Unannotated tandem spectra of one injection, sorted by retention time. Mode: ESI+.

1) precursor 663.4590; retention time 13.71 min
{"msms": {"89.0592": 1.2, "289.0992": 0.8, "327.0786": 1.9, "345.1606": 3.5, "383.1398": 7.4, "401.2245": 2.0, "439.2025": 21.2, "495.2652": 57.4, "551.3275": 81.0, "551.4311": 0.8, "607.3905": 40.9, "663.4614": 100.0}}

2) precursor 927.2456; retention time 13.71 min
{"msms": {"149.0441": 5.5, "285.0096": 7.8, "286.0104": 5.5, "287.0075": 10.4, "288.0084": 5.0, "299.0619": 6.3, "300.0621": 6.6, "301.0596": 8.4, "355.0697": 12.1, "356.0701": 14.2, "357.0678": 22.9, "358.0677": 15.4, "359.0261": 4.5, "359.0668": 6.7, "360.0279": 5.7, "361.0261": 10.1, "362.0267": 6.6, "373.0991": 7.4, "374.0984": 5.5, "431.0876": 6.5, "432.0878": 6.6, "927.2454": 100.0}}

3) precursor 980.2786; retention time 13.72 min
{"msms": {"149.0444": 27.0, "221.0842": 17.2, "223.0633": 11.5, "225.0427": 26.5, "239.0949": 13.3, "268.9779": 12.5, "281.0513": 28.7, "282.0519": 13.1, "285.0098": 39.5, "286.0098": 13.6, "299.0618": 64.6, "300.0616": 30.4, "341.0179": 15.9, "342.0178": 11.0, "355.0695": 100.0, "356.0702": 58.8, "359.0281": 51.7, "360.0281": 27.1, "371.1006": 23.3, "372.1018": 14.4, "429.0880": 30.3, "430.0893": 26.2}}

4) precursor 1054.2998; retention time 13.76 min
{"msms": {"149.0449": 59.8, "167.0555": 20.4, "221.0847": 66.2, "222.0861": 16.3, "225.0433": 40.0, "239.0953": 50.0, "281.0519": 40.4, "285.0102": 33.3, "299.0623": 91.4, "300.0630": 29.9, "301.0602": 26.7, "341.0180": 15.0, "344.9761": 17.5, "355.0699": 100.0, "356.0705": 46.9, "357.0681": 42.8, "359.0283": 53.2, "360.0285": 15.0, "361.0262": 17.8, "415.0375": 17.5, "429.0888": 26.5, "430.0901": 15.2}}

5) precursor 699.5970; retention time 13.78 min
{"msms": {"83.0865": 7.3, "85.1021": 9.9, "86.9909": 1.2, "89.0066": 5.8, "97.1024": 10.5, "105.0017": 100.0, "107.0174": 1.0, "111.1182": 5.2, "123.0124": 1.7, "125.1340": 1.6, "357.2877": 3.2, "375.2993": 1.9, "429.3106": 14.2, "699.5989": 4.7}}

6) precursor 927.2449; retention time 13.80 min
{"msms": {"149.0442": 5.7, "285.0098": 10.1, "286.0100": 7.9, "287.0074": 11.8, "299.0620": 8.3, "300.0624": 7.3, "301.0596": 10.0, "302.0603": 5.3, "355.0695": 14.7, "356.0702": 19.0, "357.0677": 32.4, "358.0680": 21.9, "359.0663": 8.8, "360.0278": 7.2, "361.0261": 13.3, "362.0262": 8.5, "372.1014": 6.6, "373.0988": 8.6, "374.0988": 6.8, "431.0877": 7.8, "432.0880": 7.6, "927.2465": 100.0}}

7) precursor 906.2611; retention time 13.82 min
{"msms": {"149.0447": 83.7, "221.0845": 75.7, "222.0852": 37.4, "225.0430": 51.4, "239.0950": 61.4, "281.0513": 36.8, "285.0100": 40.5, "299.0619": 72.1, "300.0629": 49.4, "301.0600": 39.9, "341.0183": 32.4, "355.0697": 100.0, "356.0704": 95.4, "357.0681": 78.0, "358.0680": 42.2, "359.0284": 86.0, "360.0285": 66.4, "361.0261": 61.5, "429.0889": 54.3, "430.0896": 73.1, "431.0873": 69.4, "432.0876": 53.9}}

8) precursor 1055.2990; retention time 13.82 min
{"msms": {"149.0446": 49.6, "167.0554": 18.8, "221.0844": 55.6, "222.0851": 14.9, "225.0428": 41.4, "227.0221": 12.9, "239.0947": 52.6, "240.0957": 12.9, "281.0513": 38.2, "282.0518": 13.2, "285.0096": 30.3, "299.0616": 84.8, "300.0624": 29.9, "341.0171": 16.4, "344.9755": 15.2, "355.0689": 100.0, "356.0697": 51.5, "359.0275": 49.9, "360.0279": 20.0, "415.0353": 17.4, "429.0877": 29.1, "430.0881": 16.5}}

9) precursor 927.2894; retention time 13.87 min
{"msms": {"149.0442": 20.7, "283.0491": 17.2, "285.0097": 31.2, "286.0103": 25.0, "287.0079": 41.1, "299.0622": 25.6, "300.0626": 24.1, "301.0598": 32.6, "302.0602": 19.1, "355.0696": 50.9, "356.0703": 65.6, "357.0677": 100.0, "358.0679": 75.2, "359.0663": 30.2, "360.0277": 25.9, "361.0263": 44.4, "362.0268": 29.9, "372.1014": 18.3, "373.0991": 31.8, "374.0990": 21.7, "431.0878": 31.5, "432.0877": 26.9}}

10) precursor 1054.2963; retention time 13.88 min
{"msms": {"149.0449": 33.5, "167.0556": 12.0, "221.0847": 44.6, "225.0432": 28.8, "227.0223": 8.1, "239.0951": 35.7, "268.9783": 7.5, "281.0517": 35.5, "283.0302": 4.2, "285.0101": 23.5, "295.1040": 8.0, "299.0621": 71.0, "324.9854": 4.2, "341.0181": 14.3, "344.9760": 13.1, "355.0696": 100.0, "359.0281": 40.2, "373.0802": 3.9, "415.0368": 19.8, "418.9950": 8.1, "429.0887": 29.1, "503.1074": 10.3}}

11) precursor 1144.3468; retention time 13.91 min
{"msms": {"149.0448": 15.5, "167.0554": 5.7, "221.0846": 3.9, "223.0636": 8.0, "225.0430": 10.0, "268.9782": 13.2, "281.0513": 19.3, "285.0097": 45.9, "297.0830": 3.2, "299.0618": 41.9, "303.0206": 3.8, "324.9862": 4.6, "341.0173": 23.1, "342.9966": 3.2, "344.9753": 4.7, "355.0689": 100.0, "359.0277": 50.8, "371.1003": 27.5, "373.0799": 5.0, "415.0368": 5.0, "429.0876": 31.8, "445.1195": 7.5}}

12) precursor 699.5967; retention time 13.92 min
{"msms": {"83.0866": 6.8, "85.1022": 10.1, "86.9907": 1.2, "89.0067": 5.6, "97.1025": 9.3, "99.1177": 1.3, "105.0019": 100.0, "107.0173": 1.4, "111.1185": 4.5, "119.0872": 23.7, "120.0907": 5.8, "123.0127": 1.5, "125.1346": 2.0, "177.0243": 1.1, "357.2874": 4.4, "375.2993": 1.5, "429.3116": 16.0, "699.6006": 5.5}}

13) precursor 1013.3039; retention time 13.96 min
{"msms": {"149.0449": 20.3, "221.0841": 10.4, "223.0634": 11.6, "225.0430": 12.7, "237.0792": 86.2, "238.0797": 25.1, "268.9784": 16.2, "281.0512": 26.7, "285.0098": 46.1, "286.0102": 14.1, "299.0617": 47.3, "300.0621": 20.7, "341.0171": 18.5, "342.0184": 11.6, "355.0690": 100.0, "356.0697": 57.0, "359.0276": 46.5, "360.0275": 28.1, "371.0999": 22.3, "372.1013": 14.7, "429.0873": 30.2, "430.0887": 22.7}}

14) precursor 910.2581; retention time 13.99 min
{"msms": {"149.0458": 62.8, "221.0861": 57.3, "222.0873": 27.6, "223.0844": 27.6, "225.0447": 31.1, "239.0967": 43.9, "299.0643": 50.3, "300.0654": 30.9, "301.0623": 45.2, "355.0724": 67.3, "356.0732": 53.3, "357.0706": 100.0, "358.0710": 35.9, "359.0308": 41.8, "360.0314": 41.6, "361.0297": 72.1, "362.0295": 29.4, "429.0924": 35.5, "430.0937": 36.9, "431.0913": 83.0, "432.0906": 39.0, "433.0897": 30.7}}

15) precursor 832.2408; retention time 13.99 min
{"msms": {"91.0573": 10.6, "149.0449": 31.9, "167.0557": 11.1, "221.0847": 35.9, "222.0856": 12.7, "225.0432": 17.2, "239.0952": 28.3, "240.0960": 10.5, "281.0517": 28.6, "282.0523": 13.3, "285.0100": 25.4, "286.0107": 13.0, "299.0621": 55.5, "300.0628": 26.9, "344.9763": 12.5, "355.0697": 100.0, "356.0703": 82.7, "359.0281": 19.2, "360.0286": 14.1, "415.0363": 12.4, "416.0371": 12.7, "430.0893": 10.5}}

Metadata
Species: Amycolatopsis japonicum
Mass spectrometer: Orbitrap ID-X
Preparation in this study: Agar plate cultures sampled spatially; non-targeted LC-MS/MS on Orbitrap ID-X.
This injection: setting: agar plate
Project: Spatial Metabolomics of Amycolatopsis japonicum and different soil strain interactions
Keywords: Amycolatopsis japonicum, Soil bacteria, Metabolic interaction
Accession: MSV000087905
